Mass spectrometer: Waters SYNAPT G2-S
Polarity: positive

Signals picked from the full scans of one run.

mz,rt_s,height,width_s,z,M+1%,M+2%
135.073,762,3.0e2,30,-,-,-
425.332,763,4.4e2,56,-,-,-
271.096,763,3.2e2,16,-,-,-
430.397,763,3.1e2,15,-,-,-
935.447,763,2.2e2,11,-,-,-
218.152,765,3.7e2,9,-,-,-
215.886,765,2.5e2,22,-,-,-
162.096,766,4.5e2,22,-,-,-
818.390,766,3.9e2,70,-,-,-
551.345,766,3.5e2,22,-,-,-
947.782,766,3.1e2,26,-,-,-
644.418,768,4.4e2,14,-,-,-
928.728,768,3.8e2,16,-,-,-
123.110,768,3.4e2,26,-,-,-
183.119,768,2.3e2,17,-,-,-
248.861,772,4.0e2,28,-,-,-
168.108,772,3.6e2,14,-,-,-
150.083,772,3.6e2,56,-,-,-
235.169,772,3.2e2,19,-,-,-
747.586,774,3.8e2,56,-,-,-
305.246,774,3.8e2,42,-,-,-
439.351,774,3.3e2,13,-,-,-
591.234,774,3.3e2,36,-,-,-
721.538,774,3.0e2,15,-,-,-
257.225,774,3.0e2,9,-,-,-
156.126,774,2.8e2,16,-,-,-
203.100,774,2.6e2,20,-,-,-
213.886,774,2.5e2,16,-,-,-
112.089,776,3.8e2,38,-,-,-
162.072,776,3.8e2,68,-,-,-
117.953,776,3.6e2,68,-,-,-
225.108,776,3.3e2,16,-,-,-
229.115,776,3.3e2,44,-,-,-
156.107,776,2.8e2,11,-,-,-
649.355,778,3.2e2,19,-,-,-
230.136,778,3.1e2,25,-,-,-
137.957,778,3.1e2,27,-,-,-
227.100,780,4.3e2,22,-,-,-
176.099,780,3.8e2,25,-,-,-
249.180,780,3.5e2,23,-,-,-
